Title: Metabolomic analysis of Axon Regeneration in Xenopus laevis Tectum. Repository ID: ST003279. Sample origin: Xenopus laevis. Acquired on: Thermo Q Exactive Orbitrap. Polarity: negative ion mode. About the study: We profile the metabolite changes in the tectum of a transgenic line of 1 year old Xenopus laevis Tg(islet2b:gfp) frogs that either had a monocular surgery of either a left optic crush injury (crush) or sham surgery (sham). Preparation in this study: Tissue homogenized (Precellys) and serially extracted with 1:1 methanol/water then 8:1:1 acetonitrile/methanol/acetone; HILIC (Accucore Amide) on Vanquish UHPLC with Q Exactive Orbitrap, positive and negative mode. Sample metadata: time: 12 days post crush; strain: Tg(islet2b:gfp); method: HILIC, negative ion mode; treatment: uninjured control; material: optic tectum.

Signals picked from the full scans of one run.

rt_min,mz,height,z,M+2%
2.00,161.875,6.3e4,-,-
2.00,275.824,5.9e4,-,-
2.00,325.185,5.5e4,-,-
2.00,122.893,5.2e4,-,-
2.00,287.078,5.0e4,-,-
2.00,143.864,4.9e4,-,-
2.00,146.965,4.8e4,-,-
2.00,215.877,4.8e4,-,-
2.00,172.867,4.7e4,-,-
2.00,178.880,4.7e4,-,-
2.00,273.827,4.7e4,-,-
2.00,138.005,4.4e4,-,-
2.00,158.846,4.4e4,-,-
2.00,240.855,4.2e4,-,-
2.00,199.887,4.1e4,-,-
2.00,128.959,4.0e4,-,-
2.00,213.883,3.8e4,-,-
2.00,137.008,3.6e4,-,-
2.00,316.875,3.5e4,-,-
2.00,135.970,3.5e4,-,-
2.00,343.894,3.4e4,-,-
2.00,237.886,3.4e4,-,-
2.00,332.123,3.3e4,-,-
2.00,242.896,3.3e4,-,-
2.00,178.815,3.2e4,-,-
2.00,228.799,3.2e4,-,-
2.00,277.131,3.1e4,-,-
2.00,311.169,3.0e4,-,-
2.00,247.810,2.6e4,-,-
2.00,231.932,2.6e4,-,-
2.00,197.963,2.5e4,-,-
2.00,248.887,2.4e4,-,-
2.00,247.893,2.3e4,-,-
2.00,166.832,2.2e4,-,-
2.00,215.868,2.0e4,-,-
2.00,277.821,1.8e4,-,-
2.00,232.859,1.8e4,-,-
2.00,142.896,1.7e4,-,-
2.00,188.858,1.7e4,-,-
2.00,305.964,1.7e4,-,-
2.00,236.081,1.7e4,-,-
2.00,184.902,1.6e4,-,-
2.00,315.116,1.6e4,-,-
2.00,126.880,1.6e4,-,-
2.00,218.881,1.5e4,-,-
2.00,276.868,1.5e4,-,-
2.00,264.935,1.5e4,-,-
2.00,82.953,1.4e4,-,-
2.00,203.844,1.4e4,-,-
2.00,166.004,1.4e4,-,-
2.00,149.912,1.3e4,-,-
2.00,438.244,1.3e4,-,-
2.00,183.848,1.3e4,-,-
2.00,124.890,1.3e4,-,-
2.00,110.975,1.2e4,-,-
2.00,244.897,1.2e4,-,-
2.00,126.904,1.2e4,-,-
2.00,103.919,1.1e4,-,-
2.00,153.899,1.1e4,-,-
2.00,394.891,1.1e4,-,-
2.00,234.856,9.8e3,-,-
2.00,236.005,9.7e3,-,-
2.00,231.810,9.5e3,-,-
2.02,226.978,3.6e5,1,-
2.02,226.824,1.2e5,-,-
2.02,249.849,7.4e4,-,-
2.02,173.084,5.8e4,-,-
2.02,251.846,4.8e4,-,-
2.02,82.971,4.5e4,-,-
2.02,175.981,3.8e4,-,-
2.02,105.959,3.3e4,-,-
2.02,220.834,2.9e4,-,-
2.02,329.132,2.7e4,-,-
2.02,180.878,2.3e4,-,-
2.02,263.115,2.3e4,-,-
2.02,190.004,2.1e4,-,-
2.02,339.200,1.7e4,-,-
2.02,228.821,1.6e4,-,-
2.02,307.961,1.4e4,-,-
2.02,342.120,1.3e4,-,-
2.02,124.983,1.2e4,-,-
2.02,176.836,1.1e4,-,-
2.02,512.296,1.1e4,-,-
2.02,173.118,1.1e4,-,-
2.02,71.520,1.1e4,-,-
2.02,316.739,1.1e4,-,-
2.02,249.808,1.0e4,-,-
2.02,119.946,1.0e4,-,-
2.05,191.855,1.3e5,-,-
2.05,185.865,8.1e4,-,-
2.05,203.799,8.1e4,-,-
2.05,241.758,3.7e4,-,-
2.05,309.102,3.0e4,-,-
2.05,239.760,2.9e4,-,-
2.05,287.747,2.3e4,-,-
2.05,243.755,2.2e4,-,-
2.05,91.001,2.1e4,-,-
2.05,82.953,2.0e4,-,-
2.05,289.744,1.7e4,-,-
2.05,423.233,1.4e4,-,-
